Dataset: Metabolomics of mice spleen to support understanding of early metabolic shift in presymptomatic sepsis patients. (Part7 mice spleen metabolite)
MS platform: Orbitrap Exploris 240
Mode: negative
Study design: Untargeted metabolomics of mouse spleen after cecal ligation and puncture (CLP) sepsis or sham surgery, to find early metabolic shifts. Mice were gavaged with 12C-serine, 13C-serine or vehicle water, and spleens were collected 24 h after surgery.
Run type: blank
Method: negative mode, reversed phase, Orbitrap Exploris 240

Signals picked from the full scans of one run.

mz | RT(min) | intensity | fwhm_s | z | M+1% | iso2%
159.897 | 6.79 | 9.6e4 | 57 | - | - | -
223.901 | 6.79 | 8.6e4 | 5 | - | - | -
256.867 | 6.79 | 3.9e4 | 44 | - | - | -
247.902 | 6.79 | 3.3e4 | 20 | - | - | -
281.863 | 6.79 | 2.9e4 | 45 | - | - | -
127.942 | 6.79 | 2.3e4 | 7 | - | - | -
102.934 | 6.81 | 5.4e4 | 3 | - | - | -
222.985 | 6.81 | 3.4e4 | 27 | - | - | -
188.888 | 6.81 | 2.7e4 | 70 | - | - | -
145.881 | 6.81 | 2.4e4 | 8 | - | - | -
271.065 | 6.83 | 5.2e4 | 3 | - | - | -
377.041 | 6.84 | 4.9e4 | 3 | - | - | -
289.895 | 6.84 | 3.8e4 | 50 | - | - | -
262.858 | 6.84 | 2.5e4 | 37 | - | - | -
175.942 | 6.84 | 2.4e4 | 12 | - | - | -
204.974 | 6.84 | 2.3e4 | 32 | - | - | -
236.979 | 6.85 | 7.6e4 | 5 | - | - | -
331.036 | 6.85 | 5.0e4 | 3 | - | - | -
367.012 | 6.85 | 4.0e4 | 4 | - | - | -
195.855 | 6.85 | 3.3e4 | 28 | - | - | -
212.864 | 6.85 | 2.3e4 | 17 | - | - | -
134.895 | 6.86 | 9.3e4 | 3 | - | - | -
214.867 | 6.86 | 9.1e4 | 38 | - | - | -
223.902 | 6.86 | 8.9e4 | 24 | - | - | -
99.926 | 6.86 | 8.3e4 | 3 | - | - | -
226.892 | 6.86 | 7.6e4 | 30 | - | - | -
121.905 | 6.86 | 7.0e4 | 7 | - | - | -
216.864 | 6.86 | 7.0e4 | 27 | - | - | -
212.911 | 6.86 | 5.6e4 | 2 | - | - | -
269.877 | 6.86 | 5.2e4 | 26 | - | - | -
145.924 | 6.86 | 4.8e4 | 17 | - | - | -
281.903 | 6.86 | 4.7e4 | 22 | - | - | -
311.943 | 6.86 | 4.6e4 | 3 | - | - | -
498.785 | 6.86 | 4.2e4 | 23 | - | - | -
218.817 | 6.86 | 3.8e4 | 36 | - | - | -
147.947 | 6.86 | 3.7e4 | 5 | - | - | -
146.935 | 6.86 | 3.5e4 | 23 | - | - | -
199.851 | 6.86 | 3.3e4 | 5 | - | - | -
186.853 | 6.86 | 3.1e4 | 52 | - | - | -
211.831 | 6.86 | 2.4e4 | 6 | - | - | -
135.898 | 6.86 | 2.3e4 | 22 | - | - | -
301.914 | 6.88 | 8.8e4 | 3 | - | - | -
193.858 | 6.88 | 5.6e4 | 25 | - | - | -
237.931 | 6.88 | 3.1e4 | 26 | - | - | -
159.869 | 6.89 | 5.9e4 | 87 | - | - | -
206.855 | 6.89 | 5.1e4 | 30 | - | - | -
155.897 | 6.89 | 4.7e4 | 45 | - | - | -
327.831 | 6.89 | 3.9e4 | 48 | - | - | -
129.056 | 6.90 | 2.2e4 | 7 | - | - | -
472.761 | 6.90 | 2.2e4 | 27 | - | - | -
243.135 | 6.91 | 8.2e4 | 3 | - | - | -
357.128 | 6.91 | 6.8e4 | 3 | - | - | -
219.951 | 6.91 | 4.4e4 | 13 | - | - | -
204.897 | 6.91 | 4.2e4 | 25 | - | - | -
94.917 | 6.91 | 2.8e4 | 64 | - | - | -
408.789 | 6.91 | 2.5e4 | 38 | - | - | -
151.884 | 6.92 | 6.5e4 | 38 | - | - | -
102.934 | 6.92 | 5.3e4 | 11 | - | - | -
205.883 | 6.92 | 3.5e4 | 18 | - | - | -
294.880 | 6.92 | 3.2e4 | 59 | - | - | -
190.933 | 6.92 | 2.7e4 | 23 | - | - | -
654.805 | 6.92 | 2.3e4 | 5 | - | - | -
483.792 | 6.92 | 2.2e4 | 14 | - | - | -
210.867 | 6.93 | 6.6e4 | 27 | - | - | -
270.971 | 6.93 | 5.5e4 | 42 | - | - | -
187.842 | 6.93 | 4.9e4 | 20 | - | - | -
185.947 | 6.93 | 2.7e4 | 17 | - | - | -
446.833 | 6.94 | 2.5e4 | 14 | - | - | -
131.071 | 6.95 | 2.8e4 | 24 | - | - | -
530.866 | 6.95 | 2.3e4 | 12 | - | - | -
532.789 | 6.95 | 2.2e4 | 10 | - | - | -
217.872 | 6.95 | 2.2e4 | 7 | - | - | -
384.175 | 6.96 | 8.3e4 | 3 | - | - | -
214.926 | 6.96 | 3.1e4 | 34 | - | - | -
622.761 | 6.96 | 2.2e4 | 17 | - | - | -
514.325 | 6.97 | 4.3e4 | 4 | - | - | -
265.877 | 6.97 | 3.1e4 | 59 | - | - | -
417.852 | 6.97 | 2.3e4 | 13 | - | - | -
154.974 | 6.99 | 3.8e4 | 80 | - | - | -
198.936 | 6.99 | 3.1e4 | 7 | - | - | -
87.925 | 6.99 | 2.2e4 | 11 | - | - | -
176.906 | 7.00 | 2.5e4 | 7 | - | - | -
171.066 | 7.01 | 6.7e4 | 3 | - | - | -
199.043 | 7.01 | 6.7e4 | 3 | - | - | -
517.780 | 7.01 | 3.2e4 | 69 | - | - | -
679.705 | 7.01 | 2.6e4 | 25 | - | - | -
228.908 | 7.02 | 3.7e4 | 43 | - | - | -
257.906 | 7.02 | 3.2e4 | 39 | - | - | -
171.947 | 7.02 | 2.9e4 | 12 | - | - | -
511.818 | 7.02 | 2.7e4 | 42 | - | - | -
376.891 | 7.02 | 2.4e4 | 5 | - | - | -
125.870 | 7.02 | 2.2e4 | 11 | - | - | -
191.932 | 7.03 | 3.8e4 | 32 | - | - | -
187.889 | 7.03 | 3.0e4 | 17 | - | - | -
320.833 | 7.03 | 2.9e4 | 28 | - | - | -
261.900 | 7.03 | 2.7e4 | 31 | - | - | -
324.846 | 7.03 | 2.2e4 | 10 | - | - | -
102.934 | 7.04 | 5.7e4 | 13 | - | - | -
143.884 | 7.04 | 2.2e4 | 11 | - | - | -
256.921 | 7.04 | 2.2e4 | 6 | - | - | -
334.036 | 7.05 | 3.9e4 | 3 | - | - | -
178.904 | 7.05 | 3.7e4 | 38 | - | - | -
191.855 | 7.05 | 2.8e4 | 66 | - | - | -
186.934 | 7.05 | 2.4e4 | 8 | - | - | -
182.989 | 7.06 | 7.2e4 | 9 | - | - | -
324.007 | 7.06 | 6.3e4 | 3 | - | - | -
209.923 | 7.06 | 3.5e4 | 19 | - | - | -
208.852 | 7.06 | 2.4e4 | 13 | - | - | -
327.907 | 7.06 | 2.3e4 | 9 | - | - | -
252.881 | 7.06 | 2.3e4 | 26 | - | - | -
195.874 | 7.08 | 8.7e4 | 38 | - | - | -
220.896 | 7.08 | 6.0e4 | 40 | - | - | -
199.887 | 7.08 | 5.1e4 | 34 | - | - | -
102.957 | 7.08 | 4.0e4 | 87 | - | - | -
219.950 | 7.08 | 3.9e4 | 8 | - | - | -
205.014 | 7.08 | 3.5e4 | 32 | - | - | -
247.877 | 7.08 | 2.6e4 | 5 | - | - | -
179.903 | 7.08 | 2.5e4 | 55 | - | - | -
342.854 | 7.08 | 2.5e4 | 5 | - | - | -
667.704 | 7.08 | 2.2e4 | 4 | - | - | -
285.080 | 7.09 | 6.7e4 | 3 | - | - | -
302.912 | 7.09 | 2.7e4 | 37 | - | - | -
395.893 | 7.09 | 2.5e4 | 7 | - | - | -
159.878 | 7.09 | 2.4e4 | 7 | - | - | -
275.906 | 7.10 | 5.5e4 | 39 | - | - | -
114.918 | 7.10 | 4.4e4 | 41 | - | - | -
227.093 | 7.11 | 5.5e4 | 3 | - | - | -
146.935 | 7.11 | 3.4e4 | 22 | - | - | -
147.947 | 7.11 | 2.8e4 | 17 | - | - | -
276.897 | 7.11 | 2.7e4 | 7 | - | - | -
267.934 | 7.11 | 2.5e4 | 17 | - | - | -
624.754 | 7.11 | 2.4e4 | 11 | - | - | -
203.074 | 7.11 | 2.3e4 | 5 | - | - | -
261.134 | 7.12 | 8.4e4 | 3 | - | - | -
489.826 | 7.12 | 2.3e4 | 5 | - | - | -
124.886 | 7.12 | 2.3e4 | 11 | - | - | -
178.880 | 7.13 | 7.0e4 | 82 | - | - | -
224.909 | 7.13 | 3.3e4 | 72 | - | - | -
237.873 | 7.13 | 2.7e4 | 12 | - | - | -
165.933 | 7.13 | 2.5e4 | 82 | - | - | -
173.909 | 7.14 | 4.4e4 | 17 | - | - | -
170.910 | 7.14 | 3.2e4 | 35 | - | - | -
133.904 | 7.14 | 2.8e4 | 51 | - | - | -
191.882 | 7.14 | 2.5e4 | 10 | - | - | -
378.845 | 7.14 | 2.2e4 | 19 | - | - | -
204.018 | 7.15 | 2.8e4 | 24 | - | - | -
193.951 | 7.15 | 2.2e4 | 18 | - | - | -
136.984 | 7.16 | 3.8e4 | 39 | - | - | -
178.911 | 7.16 | 2.8e4 | 37 | - | - | -
483.792 | 7.16 | 2.8e4 | 17 | - | - | -
608.735 | 7.16 | 2.8e4 | 64 | - | - | -
191.855 | 7.16 | 2.7e4 | 7 | - | - | -
87.925 | 7.16 | 2.2e4 | 9 | - | - | -
172.894 | 7.17 | 3.4e4 | 27 | - | - | -
266.896 | 7.17 | 3.3e4 | 38 | - | - | -
417.852 | 7.17 | 2.4e4 | 8 | - | - | -
247.902 | 7.17 | 2.3e4 | 25 | - | - | -
165.894 | 7.19 | 4.4e4 | 8 | - | - | -
186.853 | 7.19 | 2.6e4 | 7 | - | - | -
174.952 | 7.19 | 2.3e4 | 7 | - | - | -
343.894 | 7.19 | 2.3e4 | 9 | - | - | -
416.041 | 7.20 | 2.7e4 | 4 | - | - | -
158.939 | 7.20 | 2.5e4 | 8 | - | - | -
305.861 | 7.21 | 3.4e4 | 59 | - | - | -
477.779 | 7.21 | 3.2e4 | 34 | - | - | -
529.802 | 7.21 | 2.5e4 | 19 | - | - | -
616.769 | 7.21 | 2.5e4 | 7 | - | - | -
604.793 | 7.21 | 2.4e4 | 7 | - | - | -
175.961 | 7.21 | 2.2e4 | 17 | - | - | -
190.933 | 7.22 | 2.5e4 | 11 | - | - | -
212.921 | 7.22 | 2.4e4 | 27 | - | - | -
141.936 | 7.23 | 2.8e4 | 31 | - | - | -
105.017 | 7.23 | 2.4e4 | 17 | - | - | -
472.761 | 7.23 | 2.4e4 | 11 | - | - | -
152.978 | 7.24 | 4.9e4 | 43 | - | - | -
294.982 | 7.24 | 4.8e4 | 3 | - | - | -
230.986 | 7.24 | 4.6e4 | 5 | - | - | -
167.108 | 7.24 | 2.6e4 | 3 | - | - | -
134.914 | 7.25 | 3.1e4 | 68 | - | - | -
281.010 | 7.26 | 8.0e4 | 3 | - | - | -
291.903 | 7.26 | 7.9e4 | 3 | - | - | -
247.963 | 7.26 | 6.7e4 | 3 | - | - | -
307.968 | 7.26 | 6.4e4 | 3 | - | - | -
353.970 | 7.27 | 4.1e4 | 3 | - | - | -
377.951 | 7.27 | 3.2e4 | 3 | - | - | -
265.973 | 7.27 | 3.1e4 | 4 | - | - | -
305.013 | 7.27 | 2.4e4 | 3 | - | - | -
121.029 | 7.27 | 2.2e4 | 28 | - | - | -
175.910 | 7.27 | 2.2e4 | 24 | - | - | -
332.020 | 7.29 | 7.8e4 | 3 | - | - | -
125.097 | 7.29 | 7.5e4 | 3 | - | - | -
224.027 | 7.29 | 7.4e4 | 3 | - | - | -
209.079 | 7.29 | 7.3e4 | 3 | - | - | -
299.096 | 7.29 | 5.8e4 | 3 | - | - | -
287.022 | 7.29 | 5.6e4 | 3 | - | - | -
101.981 | 7.29 | 5.5e4 | 55 | - | - | -
321.991 | 7.29 | 5.1e4 | 3 | - | - | -
375.932 | 7.29 | 4.9e4 | 3 | - | - | -
287.045 | 7.29 | 3.2e4 | 3 | - | - | -
225.025 | 7.30 | 5.4e4 | 3 | - | - | -
